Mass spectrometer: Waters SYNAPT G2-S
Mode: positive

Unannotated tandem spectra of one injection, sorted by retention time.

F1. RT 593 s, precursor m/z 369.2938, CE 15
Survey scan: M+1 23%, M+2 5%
<mz_array>369.295 224.059 299.891 338.167 356.111 325.995 283.260 331.142 143.083 148.992 158.093 288.127 247.088 264.736 285.917 243.174 290.752 250.173 207.032 342.051 186.912 136.060</mz_array>
<intensity_array>1000 95 50 50 50 44 43 38 37 37 37 37 34 32 32 31 31 29 27 27 24 23</intensity_array>

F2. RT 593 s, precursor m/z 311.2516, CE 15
<mz_array>172.105 201.098 221.085 178.028 295.120 186.126 117.057 125.060 213.113 195.058 184.887 199.106 197.129 214.173 179.028</mz_array>
<intensity_array>1000 967 967 867 767 700 633 633 633 600 533 533 500 500 467</intensity_array>

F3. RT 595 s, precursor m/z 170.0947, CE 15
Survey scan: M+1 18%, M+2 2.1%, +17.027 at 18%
<mz_array>170.094 132.072 134.825 142.909 151.052 131.073 160.131 131.059 163.151 132.076 127.995 143.084 153.940 127.107 150.041 115.955 128.103 100.080 106.920 134.137 145.074 157.060</mz_array>
<intensity_array>1000 298 277 277 228 221 221 215 215 195 178 172 172 154 154 148 135 129 129 129 129 129</intensity_array>

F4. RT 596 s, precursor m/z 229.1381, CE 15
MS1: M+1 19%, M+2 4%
<mz_array>147.102 229.138 149.028 138.917 202.156 176.902 131.059 159.105 188.121 189.116 205.190 148.081 172.083 215.129 106.065 117.055 189.105 132.077 145.088 117.069 153.817 198.090</mz_array>
<intensity_array>1000 835 760 580 520 497 480 460 460 460 460 440 440 440 380 380 380 360 340 320 320 320</intensity_array>

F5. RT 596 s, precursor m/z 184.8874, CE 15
<mz_array>157.098 140.068 156.079 130.062 173.083 120.078 131.060</mz_array>
<intensity_array>1000 750 637 591 432 409 364</intensity_array>

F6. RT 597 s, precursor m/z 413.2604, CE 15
<mz_array>413.263 147.112 178.967 247.871 184.891 268.056 210.937 124.073 312.289 297.182 136.044 383.267 219.135 277.266 326.969 325.274 241.877 293.909 345.164 252.753</mz_array>
<intensity_array>1000 892 845 845 821 727 704 698 657 493 491 470 446 446 446 399 352 352 352 329</intensity_array>

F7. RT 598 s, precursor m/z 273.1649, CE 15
<mz_array>273.169 159.117 273.161 226.178 216.064 180.081 133.075 136.093 141.065 230.149 159.090 132.074 226.074 249.138 178.148</mz_array>
<intensity_array>1000 282 259 230 200 185 178 163 156 148 146 141 141 141 126</intensity_array>

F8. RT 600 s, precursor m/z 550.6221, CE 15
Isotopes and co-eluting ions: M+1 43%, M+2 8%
<mz_array>550.622 298.345 299.349 296.331 505.010 406.728 137.928 297.337 171.064 532.971 411.878 239.159</mz_array>
<intensity_array>1000 83 16 12 7 7 6 6 5 5 5 5</intensity_array>

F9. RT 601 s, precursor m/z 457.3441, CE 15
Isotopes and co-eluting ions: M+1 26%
<mz_array>457.345 300.208 184.888 409.049 329.166 448.693 305.101 429.747 295.959 439.676 256.244 315.860 357.321 339.334 392.942 240.082 329.932 102.849 253.878 343.287 390.225 252.822</mz_array>
<intensity_array>1000 24 22 16 16 12 11 11 11 11 10 10 10 10 10 10 10 9 9 9 9 9</intensity_array>

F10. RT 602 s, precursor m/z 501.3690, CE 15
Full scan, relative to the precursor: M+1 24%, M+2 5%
<mz_array>501.371 296.936 177.094 209.840 232.897 298.948 175.037 485.343 495.116 168.894 416.155 184.888 222.969 455.195 313.267 259.748 114.890 170.941 358.824 433.075 372.850 200.944</mz_array>
<intensity_array>1000 158 141 104 104 104 97 97 86 83 83 79 79 79 76 72 68 68 68 68 65 61</intensity_array>

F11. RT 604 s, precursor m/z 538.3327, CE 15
<mz_array>538.333 200.860 268.849 447.969 249.239 265.020 198.866 518.436 301.717 239.955 200.865 248.985 335.125 410.109 440.699 390.189 504.744 512.819 536.598 282.046 417.338 443.712</mz_array>
<intensity_array>1000 503 252 252 245 245 238 231 203 196 193 182 175 175 175 168 161 161 161 161 154 154</intensity_array>

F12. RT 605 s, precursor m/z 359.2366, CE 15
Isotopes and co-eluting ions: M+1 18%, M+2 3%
<mz_array>359.237 224.027 301.979 115.037 320.295 225.122 268.296 321.202 228.168 231.098 236.159</mz_array>
<intensity_array>1000 98 44 33 27 25 25 25 24 22 22</intensity_array>

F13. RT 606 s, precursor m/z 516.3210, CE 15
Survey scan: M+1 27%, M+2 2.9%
<mz_array>450.091 184.889 393.234 254.037 375.943 190.046 314.922 504.282 388.251 185.890 212.015 176.994 472.250 256.826 325.058 268.850 220.941 347.002 106.951 200.862 270.890 441.203</mz_array>
<intensity_array>1000 704 535 437 423 408 408 394 380 366 366 324 324 310 310 296 282 282 268 268 268 268</intensity_array>

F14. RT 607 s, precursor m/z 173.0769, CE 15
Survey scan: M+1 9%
<mz_array>133.065 125.105 162.093 136.100 165.817 144.077 118.080 117.060 119.152 134.162 137.092 125.879 140.030 141.862 155.065 138.973 139.896 139.959 147.097 169.011 171.217 117.042</mz_array>
<intensity_array>1000 929 905 881 643 567 548 524 524 476 476 452 452 452 452 423 405 405 381 381 381 357</intensity_array>

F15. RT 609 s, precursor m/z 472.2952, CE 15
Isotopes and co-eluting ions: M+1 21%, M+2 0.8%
<mz_array>200.859 118.065 448.425 135.004 371.153 231.085 362.191 363.195 184.886 203.003 395.074 381.824 281.841 407.764 267.095 365.264 247.099 133.992 387.238 411.153 234.838 263.859</mz_array>
<intensity_array>1000 820 820 680 640 620 560 520 500 440 440 420 400 400 380 380 360 356 320 320 300 300</intensity_array>

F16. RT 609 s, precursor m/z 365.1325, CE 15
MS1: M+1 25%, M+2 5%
<mz_array>144.080 325.145 282.993 175.088 199.965 213.111 280.017 227.194 181.059 194.000 239.005 279.165 298.066</mz_array>
<intensity_array>1000 873 596 553 553 511 426 340 319 319 319 319 319</intensity_array>

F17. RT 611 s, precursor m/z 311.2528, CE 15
<mz_array>270.166 159.093 105.067 228.089 170.060 255.256 191.125 214.986 235.058</mz_array>
<intensity_array>1000 923 769 731 725 654 577 539 539</intensity_array>

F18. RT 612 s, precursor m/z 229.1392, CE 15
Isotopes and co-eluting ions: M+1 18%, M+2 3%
<mz_array>157.089 120.055 189.111 157.066 106.988 172.936 123.134 180.829 201.785 100.041 137.088 161.850 201.865 158.106 132.066 123.053 146.095 130.061 211.091 101.881 126.097 131.019</mz_array>
<intensity_array>1000 926 889 852 796 796 741 741 722 685 648 629 629 611 610 593 574 556 556 553 537 537</intensity_array>

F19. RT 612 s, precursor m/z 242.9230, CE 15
<mz_array>144.157 155.885 105.043 124.087 175.104 201.114 148.084 159.102 234.966 186.912 202.136 183.069 233.825 145.171 203.125</mz_array>
<intensity_array>1000 896 792 792 729 708 688 542 479 458 438 417 396 332 292</intensity_array>

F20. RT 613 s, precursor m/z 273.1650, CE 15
<mz_array>273.164 243.096 151.142 158.083 233.146 260.093 176.112 180.082 231.153 151.055 260.105 174.068 189.117 230.138 253.137 106.062 201.086 176.078 182.056</mz_array>
<intensity_array>1000 386 358 302 283 236 226 217 217 207 207 198 198 179 179 141 141 132 132</intensity_array>

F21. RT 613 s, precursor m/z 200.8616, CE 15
<mz_array>130.063 107.087 160.085 162.101 158.094 159.098 132.903 162.090 160.092 163.098 168.082 113.908 121.077 150.100</mz_array>
<intensity_array>1000 811 379 362 328 328 310 310 276 273 259 241 241 241</intensity_array>

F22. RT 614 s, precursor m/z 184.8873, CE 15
<mz_array>173.086 143.147 132.056 137.130 161.106 172.083</mz_array>
<intensity_array>1000 815 741 704 556 556</intensity_array>

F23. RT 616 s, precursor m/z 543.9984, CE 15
<mz_array>543.999 518.131 530.241 174.934 507.614 184.891 524.813 431.738 164.903 399.961 397.294 113.892 167.003 497.738 507.539 274.794 158.028 386.373 492.452 238.933 214.178 311.296</mz_array>
<intensity_array>1000 216 137 90 88 86 73 69 67 67 63 61 57 57 57 55 53 53 53 51 47 47</intensity_array>

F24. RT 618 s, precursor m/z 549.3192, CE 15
<mz_array>544.560 186.914 247.058 479.430 311.293 334.854 355.274 419.273 448.300 309.838 244.928 217.227 298.344 304.851 144.924 344.136 354.101 446.328 306.804 549.315 195.955 272.986</mz_array>
<intensity_array>1000 800 689 645 533 511 511 511 511 467 444 422 422 422 400 400 400 400 378 378 355 355</intensity_array>

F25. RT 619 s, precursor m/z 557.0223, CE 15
<mz_array>172.103 201.864 216.832 151.803 446.787 193.098 477.948 204.987 406.236 294.810 184.956 226.949 324.999 420.786 170.105 502.900 290.063 503.184 441.313 150.974 541.978 180.986</mz_array>
<intensity_array>1000 804 726 706 706 549 529 510 510 490 471 471 471 471 451 451 412 412 392 373 373 353</intensity_array>

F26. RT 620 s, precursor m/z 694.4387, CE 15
<mz_array>694.438 375.029 369.334 670.130 513.221 641.941 576.913 506.514 207.175 542.605 517.999 588.323 378.774 271.023 537.982 538.311 242.946 576.112 646.292 661.500 681.599 439.330</mz_array>
<intensity_array>1000 15 11 11 10 10 9 9 9 8 8 8 8 8 8 8 8 8 8 8 8 7</intensity_array>

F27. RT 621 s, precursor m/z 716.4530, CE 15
<mz_array>716.450 242.922 673.442 657.354 659.932 360.201 571.302 106.948 378.894 673.413 576.561 672.380 446.772 223.930 681.904 283.354 627.330 302.831 534.340 673.923 166.947 296.059</mz_array>
<intensity_array>1000 85 56 50 39 34 32 31 28 28 26 26 25 24 24 24 24 23 23 23 22 22</intensity_array>

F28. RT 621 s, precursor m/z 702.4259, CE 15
<mz_array>702.426 672.932 672.434 672.419 692.440 226.945 290.145 634.485 523.490 481.884 686.011 133.086 294.919 417.762 539.300 625.890 593.198 361.347 255.905 634.124 500.291 566.719</mz_array>
<intensity_array>1000 78 67 67 33 27 25 25 24 22 21 18 18 18 17 17 16 15 15 15 14 14</intensity_array>

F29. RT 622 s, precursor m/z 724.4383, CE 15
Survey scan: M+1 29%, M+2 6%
<mz_array>204.990 553.583 658.397 376.730 536.182 685.424 651.406 186.111 219.061 311.290 222.999 316.766 583.229 648.632 374.392 594.492 537.129 554.558 650.420 200.138 527.393 384.232</mz_array>
<intensity_array>1000 787 771 705 688 672 656 590 574 574 541 541 541 525 508 508 475 475 459 426 426 394</intensity_array>

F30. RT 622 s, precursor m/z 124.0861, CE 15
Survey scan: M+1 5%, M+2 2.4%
<mz_array>124.082 124.140 124.088</mz_array>
<intensity_array>1000 409 282</intensity_array>

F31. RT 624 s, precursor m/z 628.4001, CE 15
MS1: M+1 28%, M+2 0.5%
<mz_array>628.401 325.985 580.142 596.099 242.923 108.889 543.583 533.237 119.993 277.737 529.206 344.736 594.384 608.149 205.783 464.762 342.876 356.276 404.185 577.716 230.077 283.264</mz_array>
<intensity_array>1000 11 10 9 8 8 7 7 7 7 7 7 7 7 6 6 6 6 6 6 6 6</intensity_array>

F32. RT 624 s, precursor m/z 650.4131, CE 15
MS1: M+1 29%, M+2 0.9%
<mz_array>650.413 242.924 606.884 646.367 174.935 507.270 305.029 458.377 106.948 238.937 595.672 339.902 575.342 241.005 126.061 226.953 378.965 592.158 615.374 196.093 395.175 280.956</mz_array>
<intensity_array>1000 90 89 56 54 45 44 42 40 39 38 36 36 33 33 32 32 32 32 31 31 30</intensity_array>

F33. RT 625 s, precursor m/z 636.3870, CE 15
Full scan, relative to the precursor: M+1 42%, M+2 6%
<mz_array>636.384 606.386 337.172 128.950 195.072 420.015 295.807 445.746 519.358 546.577 283.267 311.298 506.808 604.339 612.020 103.011 232.807 617.318 350.987 311.290 257.969 311.279</mz_array>
<intensity_array>1000 193 34 33 31 30 29 29 29 29 28 28 28 28 28 28 27 26 25 24 24 23</intensity_array>

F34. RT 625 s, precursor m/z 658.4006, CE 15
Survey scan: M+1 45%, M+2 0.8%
<mz_array>492.268 184.888 216.834 562.401 176.029 226.924 589.224 642.328 464.960 524.782 282.178 320.864 317.163 614.385 370.870 463.244 623.876 655.624 464.827 620.723 260.860 225.942</mz_array>
<intensity_array>1000 943 646 646 604 604 604 583 562 562 521 521 500 500 458 458 458 458 438 438 417 375</intensity_array>

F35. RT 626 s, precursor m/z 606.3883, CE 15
<mz_array>606.387 200.863 268.848 585.110 143.894 397.018 337.123 570.846 344.892 429.272 221.087 369.070 309.063 500.189 392.831 563.359 509.990 536.982 268.263 442.861 135.001 374.117</mz_array>
<intensity_array>1000 44 35 19 18 16 13 13 12 12 12 12 11 11 11 10 10 10 9 9 9 9</intensity_array>

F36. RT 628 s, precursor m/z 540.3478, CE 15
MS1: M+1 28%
<mz_array>540.349 329.679 404.952 432.783 495.581 343.887 165.829 467.472 350.182 513.961 331.719 534.462 235.139 256.035 263.839 424.885 521.317 114.023 195.884 257.323 408.778 167.053</mz_array>
<intensity_array>1000 15 15 15 15 14 13 13 12 12 11 11 11 11 11 11 11 10 10 10 10 10</intensity_array>

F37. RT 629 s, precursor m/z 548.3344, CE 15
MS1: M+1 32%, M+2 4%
<mz_array>548.330 518.333 484.052 390.862 518.321 510.217 216.834 218.969 129.865 328.804 444.139 509.086 510.416 482.922 483.981 504.441 322.959 351.768 383.307 473.283 222.235 261.976</mz_array>
<intensity_array>1000 717 359 312 307 272 260 231 225 208 202 196 191 185 185 185 179 179 173 173 167 162</intensity_array>

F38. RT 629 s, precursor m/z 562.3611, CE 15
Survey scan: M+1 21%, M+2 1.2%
<mz_array>562.364 474.051 154.971 158.941 304.357 501.326 166.088 224.024 388.428 165.010 258.896 449.885 511.486 427.194 112.893 298.899 349.207 548.871 381.803 424.477 122.924 366.806</mz_array>
<intensity_array>1000 348 267 244 244 244 237 237 237 215 207 207 200 193 185 178 178 178 163 163 147 141</intensity_array>

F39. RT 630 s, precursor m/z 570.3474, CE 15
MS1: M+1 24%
<mz_array>186.994 304.770 349.176 216.839 240.001 511.448 564.668 399.742 478.817 361.910 214.008 264.984 299.194 232.896 198.065 300.963 232.809 396.386 419.161 561.359 224.024 463.768</mz_array>
<intensity_array>1000 945 815 760 741 741 593 574 574 537 519 519 482 431 423 407 389 389 389 389 371 371</intensity_array>

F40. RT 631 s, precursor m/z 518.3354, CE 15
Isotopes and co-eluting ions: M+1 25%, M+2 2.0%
<mz_array>518.337 344.121 382.149 179.994 217.082 123.118 414.038 266.855 296.838 452.193 229.028 355.102 217.046 415.658 283.182 490.109 283.050 307.146 339.160 487.220</mz_array>
<intensity_array>1000 39 39 25 23 22 22 20 19 19 18 16 15 15 14 14 13 13 12 12</intensity_array>

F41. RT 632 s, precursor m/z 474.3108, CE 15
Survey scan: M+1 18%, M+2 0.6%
<mz_array>474.312 381.266 102.937 200.020 469.011 107.069 315.843 235.234 172.901 359.351 163.198 177.988 363.046 208.956 363.897 363.425 217.157 249.980 291.351 164.945 306.335 364.015</mz_array>
<intensity_array>1000 51 48 47 46 43 43 41 37 35 34 30 30 29 29 29 28 28 28 27 26 26</intensity_array>

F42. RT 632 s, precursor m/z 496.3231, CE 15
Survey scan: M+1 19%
<mz_array>496.319 482.386 210.094 435.796 158.965 158.961 398.966 240.971 371.416 481.748 385.133 475.372 164.006 445.842 292.839 461.910 189.078 235.082 335.931 429.205 149.019 161.017</mz_array>
<intensity_array>1000 857 551 539 535 485 441 428 379 355 343 318 306 306 294 294 281 269 269 269 257 257</intensity_array>

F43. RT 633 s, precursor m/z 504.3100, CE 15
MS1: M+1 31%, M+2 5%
<mz_array>371.255 437.200 200.860 474.305 166.953 104.009 114.054 238.880 321.780 438.238 149.954 153.126 283.118 333.341 437.234 232.813 371.218 226.047 333.143 337.886 367.279 467.020</mz_array>
<intensity_array>1000 612 567 522 520 463 433 433 388 388 343 343 343 343 343 328 328 313 299 299 284 284</intensity_array>

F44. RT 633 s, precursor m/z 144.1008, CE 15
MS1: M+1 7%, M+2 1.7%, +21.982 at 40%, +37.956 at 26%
<mz_array>144.100 130.030 126.643</mz_array>
<intensity_array>1000 323 285</intensity_array>

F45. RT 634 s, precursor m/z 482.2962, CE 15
<mz_array>443.303 431.375 452.289 405.210 453.720 366.193 435.346 414.125 424.291 378.726 300.881 304.979 197.013 260.864 440.168 442.303</mz_array>
<intensity_array>1000 729 678 661 559 542 542 475 458 390 322 254 237 237 237 237</intensity_array>

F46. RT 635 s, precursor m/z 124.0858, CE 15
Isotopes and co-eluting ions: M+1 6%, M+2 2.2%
<mz_array>124.085 110.893 122.201 117.323 102.767 109.227 102.433 109.446 121.997 104.534 120.605 114.202 117.470 100.643 103.456 105.680</mz_array>
<intensity_array>1000 187 187 152 146 146 140 133 123 117 117 111 99 82 82 82</intensity_array>

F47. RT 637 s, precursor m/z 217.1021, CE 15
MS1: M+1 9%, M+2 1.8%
<mz_array>217.102 149.116 133.073 191.087 176.118 192.122 139.087 180.088 136.084 147.087</mz_array>
<intensity_array>1000 455 442 325 273 273 208 208 195 195</intensity_array>

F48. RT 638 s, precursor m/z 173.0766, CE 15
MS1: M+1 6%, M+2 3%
<mz_array>144.079 145.087 133.066 161.100 145.081 130.067 146.072 160.092 103.052 132.091 115.049 158.088</mz_array>
<intensity_array>1000 557 517 448 397 356 264 264 253 229 184 161</intensity_array>

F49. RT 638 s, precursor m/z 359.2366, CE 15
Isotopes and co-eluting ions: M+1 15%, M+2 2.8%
<mz_array>359.236 241.181 163.000 158.963 313.193 121.102 268.786 135.105 343.212 260.162 329.848 227.267 266.292</mz_array>
<intensity_array>1000 43 42 42 34 31 28 26 24 22 22 20 20</intensity_array>

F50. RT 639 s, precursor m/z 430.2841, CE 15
<mz_array>311.290 150.042 158.960 226.954 348.865 391.168 125.105 184.960 184.887 430.286 210.930 121.099 263.057 296.900</mz_array>
<intensity_array>1000 935 903 742 742 742 581 581 548 548 516 513 484 484</intensity_array>

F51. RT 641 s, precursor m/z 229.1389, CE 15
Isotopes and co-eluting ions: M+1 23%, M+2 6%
<mz_array>174.954 162.100 169.097 134.071 146.081 148.084 188.072 161.181 193.053 183.067 118.062 172.071 187.134 191.063 189.110 190.134 132.080 159.101 174.129 132.065 188.118</mz_array>
<intensity_array>1000 778 778 733 578 533 533 511 511 443 435 422 422 422 378 355 333 333 333 311 311</intensity_array>

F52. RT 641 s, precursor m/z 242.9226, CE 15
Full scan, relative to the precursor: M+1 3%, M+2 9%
<mz_array>236.070 158.071 205.169 109.078 190.068 214.091 123.080 123.075 215.115 186.112 115.053 143.061 144.076 187.056 103.052 156.075 165.065 187.127 177.136 203.129</mz_array>
<intensity_array>1000 933 711 667 645 622 606 527 511 489 467 467 467 467 422 422 422 400 378 333</intensity_array>

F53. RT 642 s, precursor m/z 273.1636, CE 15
<mz_array>273.166 189.121 153.109 194.971 147.104 123.052 146.085 192.136 256.164 121.075 163.123 216.104 152.093 106.062 170.094 185.091 125.155</mz_array>
<intensity_array>1000 248 205 175 173 153 146 139 139 132 132 123 117 110 110 110 102</intensity_array>

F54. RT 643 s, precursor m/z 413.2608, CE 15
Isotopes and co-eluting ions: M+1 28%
<mz_array>413.262 301.138 302.247 161.057 296.362 189.014 164.906 112.129 302.143 180.049 357.761 254.020 198.019 298.283 129.835 144.929 212.836 218.073 226.792 389.253 301.131 346.988</mz_array>
<intensity_array>1000 180 129 107 107 105 100 98 94 93 93 91 86 86 83 83 79 79 79 76 76 74</intensity_array>

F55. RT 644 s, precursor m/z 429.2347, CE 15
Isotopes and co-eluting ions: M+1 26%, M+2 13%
<mz_array>158.963 311.295 111.981 359.144 421.348 168.065 384.288 367.140 228.080 293.127 233.099 353.338 358.169 297.926 368.452 326.268 312.304 343.823 376.005 177.029 312.292 267.124</mz_array>
<intensity_array>1000 623 430 342 290 281 272 263 254 246 228 228 211 202 202 193 175 175 167 158 149 140</intensity_array>

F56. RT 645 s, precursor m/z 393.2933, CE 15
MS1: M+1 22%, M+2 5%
<mz_array>393.292 122.926 294.138 363.419 376.323 187.108 386.244 303.233 333.354 356.140 154.969 130.917 313.214 149.019 246.172 273.175</mz_array>
<intensity_array>1000 70 57 41 41 34 34 32 32 28 26 23 23 22 20 20</intensity_array>

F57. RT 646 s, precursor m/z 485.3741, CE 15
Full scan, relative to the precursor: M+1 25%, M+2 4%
<mz_array>216.835 485.370 198.866 169.996 222.954 139.002 302.811 321.074 265.920 416.293 191.027 416.273 441.167 443.189 455.730 159.024 112.890 225.829 144.102 227.102 259.828</mz_array>
<intensity_array>1000 753 526 361 341 286 258 248 237 237 205 196 196 196 176 165 155 155 145 145 145</intensity_array>

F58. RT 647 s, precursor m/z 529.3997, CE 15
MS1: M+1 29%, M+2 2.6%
<mz_array>529.401 495.828 268.847 176.991 122.922 118.161 192.997 403.166 488.830 348.801 471.224 225.027 191.037 293.108 331.099 234.146 389.170 393.001 412.070 485.290 202.883 216.836</mz_array>
<intensity_array>1000 819 708 647 634 538 464 416 416 342 342 318 293 293 293 281 281 257 257 232 208 208</intensity_array>

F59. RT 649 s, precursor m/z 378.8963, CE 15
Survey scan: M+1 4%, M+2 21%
<mz_array>167.071 166.155 294.273 258.221 162.995 115.016 303.171 218.256 256.025 221.139 231.120 348.151 118.949 131.958 350.693</mz_array>
<intensity_array>1000 939 816 714 592 510 490 449 449 388 388 367 340 306 306</intensity_array>

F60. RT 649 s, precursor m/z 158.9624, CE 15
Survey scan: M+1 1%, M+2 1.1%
<mz_array>146.096 143.072 144.081 120.082 132.153 144.065</mz_array>
<intensity_array>1000 780 659 408 390 366</intensity_array>

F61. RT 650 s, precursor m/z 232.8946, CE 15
<mz_array>106.064 191.075 172.109 145.073 202.140 175.145 177.108 151.123 218.151 174.125 119.102 124.088 147.091 160.084 175.075 150.065 182.218 142.068 176.143 214.105</mz_array>
<intensity_array>1000 889 800 733 711 689 622 578 578 489 444 422 422 422 422 378 378 333 333 333</intensity_array>

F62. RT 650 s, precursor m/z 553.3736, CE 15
<mz_array>553.374 417.206 216.837 216.830 148.935 207.032 371.109 214.840 384.429 537.676 214.927 496.057 492.321 284.816 183.061 373.119 386.274 256.957 523.775 321.154 353.107 494.672</mz_array>
<intensity_array>1000 61 52 50 42 39 33 29 28 28 27 26 24 20 20 19 19 17 17 15 15 15</intensity_array>

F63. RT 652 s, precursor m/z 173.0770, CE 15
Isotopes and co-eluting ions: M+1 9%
<mz_array>106.064 103.029 111.026 148.089 135.090 159.090 161.096 144.080 131.073 115.054 130.066 134.068 173.077 160.090 105.057 157.088</mz_array>
<intensity_array>1000 995 795 744 641 590 564 539 513 487 461 461 436 410 385 385</intensity_array>
